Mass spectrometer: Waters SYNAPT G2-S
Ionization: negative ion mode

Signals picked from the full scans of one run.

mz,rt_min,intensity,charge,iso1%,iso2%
790.496,13.41,2.8e3,1,54,-
479.318,13.41,2.6e3,-,-,-
323.190,13.41,2.5e3,-,-,-
381.230,13.41,2.4e3,-,-,-
814.432,13.41,2.2e3,-,-,-
851.470,13.41,2.0e3,-,-,-
876.446,13.41,2.0e3,-,-,-
467.317,13.41,2.0e3,-,-,-
818.532,13.41,1.9e3,-,-,-
758.473,13.41,1.8e3,-,-,-
894.489,13.41,1.7e3,1,56,-
351.221,13.41,1.7e3,-,-,-
333.247,13.41,1.7e3,-,-,-
793.499,13.41,1.7e3,-,-,-
752.523,13.41,1.7e3,-,-,-
100.934,13.41,1.7e3,-,-,-
816.514,13.41,1.6e3,1,29,-
423.287,13.41,1.5e3,-,-,-
592.266,13.41,1.5e3,-,-,-
743.483,13.41,1.3e3,-,-,-
713.465,13.41,1.3e3,-,-,-
815.487,13.41,1.3e3,1,38,-
447.287,13.41,1.1e3,-,-,-
839.478,13.41,1.0e3,-,-,-
291.200,13.42,6.6e3,1,15,-
321.210,13.42,6.4e3,-,-,-
277.184,13.42,6.2e3,1,15,-
904.440,13.42,5.3e3,1,69,27
855.499,13.42,5.3e3,-,-,-
902.515,13.42,5.1e3,1,50,22
199.851,13.42,4.4e3,-,-,-
99.926,13.42,4.3e3,-,-,-
820.555,13.42,4.2e3,1,45,18
900.503,13.42,4.1e3,1,63,-
117.929,13.42,3.9e3,-,-,-
217.853,13.42,3.8e3,-,-,-
600.202,13.42,3.8e3,1,36,-
965.423,13.42,3.7e3,-,-,-
311.168,13.42,3.7e3,-,-,-
624.203,13.42,3.0e3,-,-,-
922.486,13.42,3.0e3,1,56,43
538.313,13.42,2.8e3,1,28,-
931.513,13.42,2.7e3,1,48,36
795.521,13.42,2.5e3,-,-,-
926.516,13.42,2.2e3,1,61,32
896.474,13.42,2.0e3,1,72,-
419.256,13.42,2.0e3,1,21,-
844.558,13.42,1.9e3,-,-,-
840.530,13.42,1.8e3,1,34,57
114.934,13.42,1.7e3,-,-,-
325.184,13.42,1.7e3,-,-,-
624.224,13.42,1.7e3,1,31,-
814.517,13.42,1.6e3,-,-,-
118.927,13.42,1.4e3,-,-,-
930.456,13.42,1.2e3,-,-,-
846.563,13.42,1.1e3,-,-,-
514.283,13.42,1.1e3,1,40,-
903.483,13.42,8.5e2,-,-,-
275.168,13.44,4.1e3,1,17,-
902.423,13.44,1.7e3,1,68,-
948.507,13.44,1.7e3,1,92,75
947.508,13.44,1.4e3,-,-,-
951.534,13.44,1.1e3,1,56,-
873.498,13.44,9.9e2,-,-,-
965.520,13.44,9.1e2,-,-,-
437.266,13.46,5.5e3,1,22,-
738.506,13.46,4.4e3,1,38,-
794.566,13.46,3.4e3,1,55,-
800.541,13.46,3.0e3,1,61,-
740.519,13.46,2.8e3,1,46,-
476.277,13.46,1.9e3,1,22,-
792.553,13.46,1.6e3,-,-,-
528.307,13.46,1.6e3,1,28,-
778.557,13.46,1.2e3,1,59,53
776.536,13.46,1.2e3,-,-,-
774.528,13.46,1.1e3,-,-,-
303.233,13.46,1.1e3,-,-,-
478.293,13.46,1.1e3,-,-,-
498.262,13.46,1.0e3,-,-,-
697.354,13.46,9.5e2,-,-,-
612.329,13.46,8.8e2,-,-,-
540.330,13.46,8.5e2,-,-,-
768.550,13.47,6.9e3,1,39,-
770.566,13.47,6.0e3,1,44,12
856.505,13.47,4.7e3,1,44,28
876.571,13.47,3.2e3,1,60,-
480.309,13.47,3.1e3,1,33,-
327.232,13.47,1.4e3,-,-,-
816.551,13.47,1.3e3,1,71,-
714.506,13.47,1.3e3,1,39,-
279.232,13.47,1.3e3,-,-,-
816.572,13.47,1.1e3,-,-,-
818.572,13.47,1.1e3,-,-,-
747.561,13.47,1.1e3,1,46,-
466.329,13.47,9.2e2,-,-,-
847.486,13.47,8.6e2,1,83,-
878.585,13.49,2.5e3,1,44,-
834.521,13.49,1.3e3,-,-,-
820.461,13.49,1.2e3,1,62,-
810.519,13.49,9.0e2,1,55,-
249.080,13.51,2.1e3,2,30,-
283.264,13.51,1.4e3,1,19,-
714.551,13.51,1.2e3,1,48,-
568.263,13.51,1.2e3,1,24,-
514.284,13.51,1.1e3,-,-,-
497.166,13.51,1.0e3,-,-,-
918.543,13.51,9.2e2,1,48,-
568.359,13.51,9.0e2,-,-,-
898.479,13.53,2.6e3,1,54,-
546.280,13.53,2.4e3,1,26,-
194.906,13.53,1.5e3,-,-,-
760.554,13.53,8.5e2,-,-,-
178.067,13.54,3.2e3,-,-,-
519.148,13.54,1.9e3,1,24,16
185.075,13.54,1.6e3,2,24,-
288.620,13.54,1.2e3,-,-,-
192.083,13.54,1.0e3,-,-,-
255.087,13.54,9.5e2,-,-,-
1034.451,13.57,1.1e3,1,38,-
296.616,13.59,5.3e3,2,36,-
357.140,13.59,2.9e3,-,-,-
379.122,13.59,2.5e3,1,16,16
206.898,13.59,1.6e3,-,-,-
966.464,13.59,1.4e3,1,64,-
614.266,13.59,8.7e2,1,29,-
393.138,13.61,9.8e2,-,-,-
342.872,13.64,1.3e3,-,-,-
274.885,13.66,2.2e3,1,12,-
238.931,13.66,1.0e3,-,-,-
1196.684,13.66,1.0e3,1,58,-
410.860,13.66,9.7e2,-,-,-
306.919,13.66,9.5e2,-,-,-
860.842,13.71,6.1e3,1,17,15
928.830,13.71,5.1e3,-,-,-
996.818,13.71,4.0e3,-,-,-
1064.803,13.71,2.6e3,-,-,-
894.835,13.71,2.1e3,-,-,-
902.823,13.71,2.1e3,-,-,-
446.904,13.71,1.9e3,1,10,-
1132.789,13.71,1.8e3,-,-,-
1004.802,13.71,1.7e3,-,-,-
800.841,13.71,1.0e3,-,-,-
904.811,13.71,9.1e2,-,-,-
932.804,13.71,8.5e2,-,-,-
604.870,13.73,4.7e3,-,-,-
536.882,13.73,4.4e3,-,-,-
672.856,13.73,4.0e3,-,-,-
876.816,13.73,3.5e3,1,24,-
1012.789,13.73,3.3e3,-,-,-
808.829,13.73,3.3e3,-,-,-
740.843,13.73,3.1e3,1,17,-
468.895,13.73,2.8e3,-,-,-
944.802,13.73,2.8e3,-,-,-
970.811,13.73,2.1e3,-,-,-
936.814,13.73,2.1e3,-,-,-
1080.775,13.73,2.0e3,-,-,-
514.891,13.73,1.7e3,-,-,-
868.830,13.73,1.7e3,-,-,-
582.879,13.73,1.5e3,1,15,-
834.837,13.73,1.4e3,-,-,-
650.865,13.73,1.2e3,-,-,-
910.810,13.73,8.9e2,-,-,-
400.908,13.75,1.6e3,-,-,-
332.920,13.75,1.6e3,-,-,-
688.830,13.75,1.1e3,-,-,-
892.789,13.75,9.4e2,-,-,-
824.805,13.75,9.3e2,-,-,-
378.917,13.77,3.8e3,-,-,-
310.930,13.81,2.7e3,1,11,-
969.551,13.81,9.4e2,2,103,-
242.943,13.84,4.5e3,-,-,-
450.882,13.91,1.0e3,-,-,-
328.904,13.97,1.5e3,-,-,-
396.890,13.97,9.4e2,-,-,-
390.873,14.01,1.9e3,-,-,-
146.924,14.01,1.5e3,-,-,-
458.861,14.01,1.3e3,-,-,-
588.819,14.01,9.7e2,-,-,-
305.917,14.01,8.5e2,-,-,-
322.886,14.02,6.5e3,1,10,43
340.859,14.02,4.0e3,-,-,-
344.836,14.02,3.3e3,-,-,-
192.929,14.02,3.1e3,-,-,-
342.854,14.02,2.6e3,-,-,-
232.891,14.02,2.6e3,-,-,-
250.864,14.02,2.5e3,-,-,-
346.831,14.02,2.5e3,-,-,-
206.874,14.02,2.0e3,-,-,-
319.889,14.02,1.9e3,-,-,-
158.979,14.02,1.9e3,1,11,24
189.932,14.02,1.9e3,-,-,-
538.803,14.02,1.8e3,-,-,-
312.863,14.02,1.7e3,-,-,-
252.861,14.02,1.7e3,-,-,-
326.863,14.02,1.7e3,-,-,-
276.881,14.02,1.6e3,-,-,-
208.870,14.02,1.5e3,-,-,-
520.832,14.02,1.5e3,-,-,-
270.869,14.02,1.5e3,-,-,-
470.817,14.02,1.4e3,-,-,-
278.897,14.02,1.4e3,-,-,-
314.859,14.02,1.3e3,-,-,-
542.785,14.02,1.3e3,-,-,-
102.934,14.02,1.1e3,-,-,-
194.925,14.02,1.1e3,-,-,-
298.866,14.02,1.1e3,-,-,-
306.911,14.02,1.1e3,-,-,-
278.877,14.02,1.0e3,-,-,-
484.772,14.02,9.5e2,-,-,-
328.859,14.02,9.4e2,-,-,-
482.774,14.02,9.3e2,-,-,-
234.887,14.02,9.0e2,-,-,-
606.790,14.02,9.0e2,-,-,-
394.850,14.02,8.6e2,-,-,-
145.942,14.02,8.6e2,-,-,-
288.936,14.04,2.3e3,1,23,22
190.929,14.04,2.0e3,-,-,-
342.835,14.04,1.5e3,-,-,-
146.939,14.04,1.4e3,-,-,-
452.844,14.04,1.4e3,-,-,-
520.829,14.04,1.0e3,-,-,-
102.949,14.04,9.5e2,-,-,-
320.886,14.06,2.8e3,-,-,-
146.961,14.06,2.8e3,-,-,-
434.871,14.06,1.7e3,-,-,-
276.896,14.06,9.0e2,-,-,-
130.966,14.07,6.5e3,-,-,-
440.888,14.07,2.3e3,-,-,-
324.863,14.07,1.7e3,-,-,-
372.901,14.07,1.3e3,-,-,-
392.849,14.07,1.2e3,-,-,-
502.858,14.07,1.0e3,-,-,-
570.847,14.07,1.0e3,-,-,-
444.865,14.09,1.3e3,-,-,-
308.890,14.09,1.1e3,-,-,-
508.875,14.09,1.0e3,-,-,-
310.930,14.12,2.2e3,1,8,-
512.852,14.12,1.1e3,-,-,-
378.917,14.14,2.3e3,1,12,-
224.938,14.15,1.0e3,-,-,-
450.882,14.17,1.0e3,-,-,-
446.904,14.17,1.0e3,-,-,-
514.892,14.19,8.4e2,-,-,-
316.947,14.24,2.3e3,1,6,-
452.921,14.24,9.4e2,-,-,-
384.934,14.32,1.2e3,-,-,-
462.775,14.62,8.8e2,1,22,-
